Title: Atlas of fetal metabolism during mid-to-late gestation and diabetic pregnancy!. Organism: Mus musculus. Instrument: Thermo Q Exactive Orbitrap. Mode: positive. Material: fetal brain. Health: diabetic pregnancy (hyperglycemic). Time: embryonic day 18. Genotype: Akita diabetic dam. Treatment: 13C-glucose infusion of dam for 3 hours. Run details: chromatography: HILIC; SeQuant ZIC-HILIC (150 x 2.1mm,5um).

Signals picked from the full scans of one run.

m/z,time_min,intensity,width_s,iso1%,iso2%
246.076,12.08,1.7e4,13,-,-
377.161,12.08,1.7e4,13,-,-
310.113,12.08,1.1e4,13,-,-
118.089,12.08,1.1e4,27,-,-
201.159,12.08,7.1e3,80,-,-
148.110,12.13,2.7e5,20,5,-
191.102,12.13,1.9e5,23,-,-
621.568,12.13,4.3e4,20,-,-
621.443,12.13,3.7e4,40,-,-
130.102,12.13,2.6e4,20,-,-
207.092,12.13,2.2e4,20,-,-
130.125,12.13,2.1e4,16,-,-
130.071,12.13,2.1e4,20,-,-
399.144,12.13,2.0e4,96,-,-
621.694,12.13,2.0e4,43,-,-
236.073,12.13,1.9e4,380,-,-
112.076,12.13,1.8e4,23,-,-
225.090,12.13,1.5e4,26,-,-
290.268,12.13,1.5e4,377,-,-
130.070,12.13,1.5e4,23,-,-
454.196,12.13,1.0e4,13,-,-
242.158,12.13,7.2e3,59,-,-
147.092,12.19,2.7e5,13,13,-
147.067,12.19,2.7e5,26,7,-
490.165,12.19,1.6e5,16,19,-
212.176,12.19,1.3e5,55,-,-
147.063,12.19,8.5e4,30,-,-
152.047,12.19,8.5e4,904,-,-
174.124,12.19,7.9e4,23,-,-
512.148,12.19,3.5e4,13,-,-
212.136,12.19,2.7e4,44,-,-
385.244,12.19,1.7e4,19,-,-
365.206,12.19,1.4e4,266,-,-
154.086,12.19,1.1e4,113,-,-
173.128,12.19,1.0e4,423,-,-
118.120,12.19,1.0e4,106,-,-
212.131,12.24,7.2e4,60,13,-
490.150,12.24,5.1e4,20,27,-
306.081,12.24,4.9e4,19,-,-
506.129,12.24,3.9e4,23,-,-
212.108,12.24,3.0e4,67,-,-
177.148,12.24,1.1e4,88,-,-
322.139,12.30,1.6e5,20,-,-
212.129,12.30,1.4e5,71,7,-
321.923,12.30,1.4e5,16,13,-
212.015,12.30,1.3e5,16,-,-
322.234,12.30,9.9e4,13,-,-
276.195,12.30,8.6e4,517,-,-
212.179,12.30,8.2e4,27,-,-
322.224,12.30,6.1e4,16,-,-
811.221,12.30,4.6e4,20,64,45
679.269,12.30,4.5e4,17,-,-
322.000,12.30,3.5e4,16,-,-
546.159,12.30,2.0e4,16,-,-
382.200,12.30,1.8e4,46,-,-
343.890,12.30,1.7e4,20,-,-
262.050,12.30,1.7e4,20,-,-
743.104,12.30,1.6e4,23,-,-
402.053,12.30,1.5e4,20,-,-
332.185,12.30,1.4e4,245,-,-
833.209,12.30,1.4e4,20,-,-
171.053,12.30,1.1e4,50,-,-
320.218,12.30,1.1e4,40,-,-
828.423,12.30,1.1e4,44,-,-
439.210,12.30,1.1e4,20,-,-
330.202,12.30,1.1e4,37,-,-
104.043,12.30,1.1e4,60,-,-
118.052,12.30,1.0e4,60,-,-
118.100,12.30,9.4e3,95,-,-
134.081,12.30,9.0e3,114,-,-
986.195,12.35,2.7e5,13,40,12
276.071,12.35,2.1e5,20,10,-
681.101,12.35,2.0e5,13,26,-
353.118,12.35,1.8e5,16,18,-
73.903,12.35,1.7e5,10,-,-
286.055,12.35,1.4e5,20,12,-
194.045,12.35,1.4e5,20,-,-
256.165,12.35,1.2e5,326,-,-
981.241,12.35,1.2e5,13,36,-
258.060,12.35,1.1e5,20,-,-
175.090,12.35,1.1e5,299,-,-
212.055,12.35,1.1e5,20,-,-
397.108,12.35,9.0e4,16,-,-
533.164,12.35,8.0e4,20,-,-
213.094,12.35,7.4e4,57,-,-
643.145,12.35,7.2e4,13,-,-
212.125,12.35,6.9e4,44,-,-
73.352,12.35,5.8e4,13,-,-
130.050,12.35,5.2e4,30,-,-
571.120,12.35,4.8e4,20,-,-
80.518,12.35,4.5e4,20,-,-
876.215,12.35,4.2e4,16,-,-
74.014,12.35,3.6e4,13,-,-
240.050,12.35,3.3e4,16,-,-
330.169,12.35,2.9e4,85,-,-
212.138,12.35,2.7e4,43,-,-
111.007,12.35,2.5e4,13,-,-
246.133,12.35,2.4e4,36,-,-
196.080,12.35,2.3e4,84,-,-
87.007,12.35,2.3e4,16,-,-
176.034,12.35,2.3e4,17,-,-
342.202,12.35,2.2e4,26,-,-
212.114,12.35,2.1e4,50,-,-
535.187,12.35,2.0e4,13,-,-
667.105,12.35,1.9e4,20,-,-
400.053,12.35,1.9e4,16,-,-
166.050,12.35,1.7e4,33,-,-
244.190,12.35,1.4e4,221,-,-
224.128,12.35,1.2e4,92,-,-
104.060,12.35,1.1e4,74,-,-
235.117,12.35,1.1e4,347,-,-
73.064,12.35,1.1e4,40,-,-
171.088,12.35,1.0e4,81,-,-
148.079,12.35,8.9e3,23,-,-
385.072,12.40,1.4e5,30,27,13
212.087,12.40,1.0e5,46,-,-
212.058,12.40,5.7e4,50,-,-
313.175,12.40,4.1e4,88,-,-
383.217,12.40,3.8e4,60,-,-
284.196,12.40,2.7e4,33,-,-
212.111,12.40,2.1e4,84,-,-
827.197,12.40,1.8e4,20,-,-
401.247,12.40,1.8e4,78,-,-
689.084,12.40,1.4e4,16,-,-
617.948,12.40,1.3e4,23,-,-
422.036,12.40,1.3e4,17,-,-
244.118,12.40,1.2e4,54,-,-
202.107,12.40,9.1e3,82,-,-
496.188,12.46,1.0e5,17,22,-
401.049,12.46,6.9e4,30,-,-
687.110,12.46,6.3e4,26,-,-
195.088,12.46,3.3e4,119,-,-
459.048,12.46,2.1e4,23,-,-
703.076,12.46,1.9e4,23,-,-
710.363,12.46,1.7e4,37,-,-
212.148,12.46,1.2e4,80,-,-
165.070,12.46,1.2e4,186,-,-
187.108,12.46,8.7e3,47,-,-
175.110,12.52,2.0e5,17,-,-
366.040,12.52,1.3e5,33,16,-
175.125,12.52,1.2e5,34,-,-
212.012,12.52,1.1e5,64,8,-
175.103,12.52,5.6e4,27,-,-
423.032,12.52,2.7e4,24,-,-
212.075,12.52,2.2e4,50,-,-
212.118,12.52,1.9e4,44,-,-
442.022,12.52,1.7e4,26,-,-
157.108,12.52,1.7e4,23,-,-
215.102,12.52,1.2e4,54,-,-
348.072,12.52,1.2e4,23,-,-
180.102,12.52,9.8e3,48,-,-
158.096,12.52,9.6e3,216,-,-
386.206,12.58,2.3e5,24,15,-
158.092,12.58,1.9e5,27,8,-
70.065,12.58,5.4e4,27,-,-
407.054,12.58,4.6e4,27,25,-
518.171,12.58,4.6e4,20,-,-
130.097,12.58,3.9e4,24,-,-
388.022,12.58,3.1e4,17,-,-
382.014,12.58,2.3e4,26,-,-
464.003,12.58,1.8e4,24,-,-
179.132,12.58,1.7e4,23,-,-
150.027,12.58,1.0e4,24,-,-
73.065,12.58,9.3e3,76,-,-
87.079,12.58,8.3e3,27,-,-
198.123,12.58,7.7e3,116,-,-
175.181,12.63,2.6e5,27,8,-
175.113,12.63,2.2e5,23,-,-
175.127,12.63,2.2e5,23,-,-
175.111,12.63,2.2e5,31,-,-
175.060,12.63,1.7e5,14,-,-
212.062,12.63,8.6e4,44,11,-
178.129,12.63,6.5e4,27,-,-
219.108,12.63,5.9e4,27,-,-
175.132,12.63,4.0e4,34,-,-
349.230,12.63,3.4e4,17,-,-
464.017,12.63,1.3e4,17,-,-
186.124,12.63,1.1e4,222,-,-
240.112,12.63,9.7e3,20,-,-
201.159,12.63,8.9e3,59,-,-
215.163,12.63,8.2e3,243,-,-
124.044,12.63,7.6e3,59,-,-
185.117,12.63,7.5e3,237,-,-
218.138,12.63,7.4e3,250,-,-
175.142,12.68,2.1e5,20,-,-
175.150,12.68,9.7e4,17,-,-
238.114,12.68,7.6e4,24,-,-
254.092,12.68,3.9e4,24,-,-
253.096,12.68,2.4e4,24,-,-
295.077,12.68,2.2e4,24,-,-
371.212,12.68,2.2e4,17,-,-
391.052,12.68,1.3e4,17,-,-
179.090,12.68,1.2e4,24,-,-
295.118,12.68,1.0e4,20,-,-
173.092,12.68,9.5e3,260,-,-
217.082,12.68,7.2e3,237,-,-
286.201,12.68,6.7e3,105,-,-
226.107,12.68,5.7e3,27,-,-
175.145,12.74,2.4e5,27,8,-
219.083,12.74,8.2e4,24,-,-
237.081,12.74,4.5e4,24,-,-
175.086,12.74,4.4e4,27,-,-
213.074,12.74,1.8e4,20,-,-
235.056,12.74,1.2e4,24,-,-
259.075,12.74,1.0e4,17,-,-
317.059,12.74,9.1e3,14,-,-
354.284,12.74,6.3e3,34,-,-
123.040,12.80,1.5e5,394,11,15
201.973,12.80,1.7e4,145,-,-
82.014,12.80,1.0e4,190,-,-
330.072,12.80,1.0e4,48,-,-
215.016,12.80,9.3e3,92,-,-
186.112,12.80,9.2e3,66,-,-
147.168,12.80,7.0e3,271,-,-
173.117,12.80,6.7e3,227,-,-
164.067,12.86,2.3e5,382,12,15
139.018,12.86,1.4e5,431,-,-
180.044,12.86,4.2e4,355,-,-
180.062,12.86,1.4e4,177,-,-
118.053,12.86,8.8e3,24,-,-
176.055,12.86,7.3e3,20,-,-
181.031,12.86,7.1e3,74,-,-
221.074,12.86,5.3e3,45,-,-
173.136,12.86,5.0e3,142,-,-
163.033,12.92,2.4e4,223,-,-
217.950,12.92,1.7e4,187,-,-
291.068,12.92,1.6e4,187,-,-
221.017,12.92,1.1e4,209,-,-
428.036,12.92,1.0e4,63,-,-
158.922,12.92,8.1e3,124,-,-
391.960,12.92,7.7e3,127,-,-
322.910,12.92,7.2e3,181,-,-
206.102,12.92,6.5e3,216,-,-
313.983,12.92,6.2e3,160,-,-
167.106,12.92,6.0e3,216,-,-
203.006,12.97,3.4e4,159,-,-
218.984,12.97,1.8e4,159,-,-
290.034,12.97,1.2e4,205,-,-
189.105,12.97,1.1e4,24,-,-
198.943,12.97,8.9e3,63,-,-
160.108,12.97,8.2e3,188,-,-
114.055,12.97,8.0e3,278,-,-
201.112,12.97,7.0e3,220,-,-
244.033,12.97,6.9e3,113,-,-
161.999,12.97,5.4e3,60,-,-
87.045,12.97,4.9e3,167,-,-
193.002,12.97,4.5e3,92,-,-
142.948,13.03,5.3e4,223,-,-
252.163,13.03,1.8e4,27,-,-
189.163,13.03,1.6e4,17,-,-
223.954,13.03,1.6e4,212,-,-
189.066,13.03,1.2e4,24,-,-
211.117,13.03,1.2e4,28,-,-
278.211,13.03,9.1e3,184,-,-
123.007,13.03,7.0e3,216,-,-
280.263,13.03,7.0e3,153,-,-
332.053,13.03,5.8e3,46,-,-
318.938,13.03,5.4e3,60,-,-
225.123,13.03,5.4e3,156,-,-
196.039,13.03,5.3e3,135,-,-
175.059,13.09,3.5e4,14,-,-
190.132,13.09,2.4e4,28,-,-
220.925,13.09,1.5e4,199,-,-
144.113,13.09,1.4e4,28,-,-
242.999,13.09,1.1e4,163,-,-
164.008,13.09,1.0e4,74,-,-
400.222,13.09,6.3e3,14,-,-
260.010,13.09,6.0e3,128,-,-
187.096,13.09,5.8e3,223,-,-
250.180,13.09,4.7e3,32,-,-
212.177,13.14,6.4e4,171,-,-
275.090,13.14,2.3e4,187,-,-
175.055,13.14,2.1e4,21,-,-
274.056,13.14,1.8e4,205,-,-
189.203,13.14,1.7e4,17,-,-
189.062,13.14,8.8e3,38,-,-
124.004,13.14,7.5e3,213,-,-
189.123,13.14,7.0e3,146,-,-
202.144,13.14,5.6e3,209,-,-
92.071,13.14,5.2e3,199,-,-
177.055,13.14,5.0e3,192,-,-
185.990,13.14,4.8e3,25,-,-
451.118,13.20,5.4e4,21,27,16
473.101,13.20,2.2e4,21,-,-
212.050,13.20,1.1e4,28,-,-
118.120,13.20,7.8e3,244,-,-
157.080,13.20,7.4e3,135,-,-
270.181,13.20,6.1e3,156,-,-
171.172,13.20,6.0e3,39,-,-
432.886,13.20,5.7e3,170,-,-
261.120,13.26,2.8e4,233,-,-
257.149,13.26,1.4e4,56,-,-
195.005,13.26,5.3e3,160,-,-
200.201,13.26,4.6e3,32,-,-
166.097,13.32,6.2e3,195,-,-
199.015,13.32,3.9e3,36,-,-
89.071,13.38,8.0e3,243,-,-
212.075,13.38,7.6e3,32,-,-
313.000,13.44,9.7e3,191,-,-
117.102,13.44,6.3e3,206,-,-
167.147,13.44,5.0e3,199,-,-
203.052,13.50,1.5e4,199,-,-
143.048,13.50,8.9e3,230,-,-
223.986,13.50,8.3e3,202,-,-
274.931,13.50,6.2e3,103,-,-
154.086,13.50,6.0e3,164,-,-
290.905,13.50,5.3e3,114,-,-
274.176,13.50,5.1e3,39,-,-
115.087,13.50,5.0e3,43,-,-
331.001,13.50,4.2e3,43,-,-
193.095,13.56,5.4e4,192,9,-
399.144,13.56,8.1e3,95,-,-
828.088,13.56,5.1e3,25,-,-
161.092,13.56,5.1e3,53,-,-
118.082,13.56,5.0e3,189,-,-
104.067,13.56,4.3e3,50,-,-
212.115,13.62,8.8e3,64,-,-
239.932,13.62,7.1e3,209,-,-
335.157,13.62,5.4e3,39,-,-
113.060,13.62,4.6e3,57,-,-
216.048,13.62,4.2e3,39,-,-
150.027,13.62,4.1e3,28,-,-
141.051,13.68,5.6e4,246,-,-
225.020,13.68,6.7e3,174,-,-
155.982,13.68,5.1e3,156,-,-
117.091,13.68,4.4e3,68,-,-
104.075,13.68,4.0e3,93,-,-
205.118,13.68,3.7e3,25,-,-
288.253,13.68,3.5e3,28,-,-
342.201,13.74,5.3e3,89,-,-
171.054,13.74,4.7e3,39,-,-
196.118,13.74,4.3e3,129,-,-
274.959,13.80,6.8e4,29,-,-
262.888,13.80,5.9e4,29,-,-
284.870,13.80,3.1e4,29,-,-
320.928,13.80,8.9e3,29,-,-
344.928,13.80,7.8e3,25,-,-
300.843,13.80,6.2e3,21,-,-
303.902,13.80,5.8e3,14,-,-
216.123,13.80,4.5e3,129,-,-
112.076,13.80,4.2e3,39,-,-
226.179,13.80,4.1e3,36,-,-
257.932,13.86,2.1e5,29,-,-
212.012,13.86,4.9e4,18,-,-
279.914,13.86,3.4e4,29,-,-
360.905,13.86,9.3e3,21,-,-
306.851,13.86,8.8e3,25,-,-
325.895,13.86,7.7e3,29,-,-
366.910,13.86,7.4e3,29,-,-
469.020,13.86,5.5e3,25,-,-
195.974,13.91,9.2e3,205,-,-
116.002,13.91,4.8e3,167,-,-
212.060,13.98,5.0e4,64,-,-
212.125,13.98,2.7e4,18,-,-
197.008,13.98,1.8e4,187,-,-
118.073,13.98,6.8e3,71,-,-
104.059,13.98,6.7e3,68,-,-
337.898,14.04,1.2e5,22,-,-
359.880,14.04,2.8e4,25,-,-
416.872,14.04,6.5e3,14,-,-
354.925,14.09,8.9e4,25,-,-
342.854,14.09,2.8e4,25,-,-
364.835,14.09,2.3e4,25,-,-
400.895,14.09,1.5e4,22,-,-
405.849,14.09,9.0e3,29,-,-
142.052,14.09,7.0e3,209,-,-
386.817,14.09,6.3e3,21,-,-
221.088,14.09,4.4e3,57,-,-
221.023,14.16,5.6e3,168,-,-
212.138,14.33,1.6e4,14,-,-
137.980,14.33,7.1e3,198,-,-
171.172,14.45,6.1e3,32,-,-
223.980,14.45,4.9e3,93,-,-
166.050,14.45,4.2e3,71,-,-
171.088,14.51,5.5e3,32,-,-
190.144,14.51,5.2e3,128,-,-
153.051,14.51,3.7e3,32,-,-
434.891,14.57,1.7e4,29,-,-
417.864,14.57,8.2e3,18,-,-
497.887,14.57,7.4e3,21,-,-
122.006,14.63,5.0e4,226,-,-
212.063,14.63,4.2e4,28,-,-
212.119,14.63,9.3e3,139,-,-
118.073,14.63,7.4e3,43,-,-
277.094,14.69,8.3e3,185,-,-
143.070,14.69,4.1e3,32,-,-
150.027,14.69,4.1e3,50,-,-
212.111,14.75,8.6e3,153,-,-
136.076,14.75,4.9e3,142,-,-
188.958,14.75,4.5e3,75,-,-
288.253,14.75,4.2e3,32,-,-
198.943,14.75,3.8e3,22,-,-
153.091,14.81,4.4e3,149,-,-
334.960,14.81,3.8e3,28,-,-
239.964,14.87,1.2e4,213,-,-
325.960,14.87,6.4e3,129,-,-
294.025,14.87,5.8e3,121,-,-
212.014,14.93,5.3e4,61,-,-
137.984,14.93,4.1e4,223,-,-
212.174,14.93,3.9e4,15,-,-
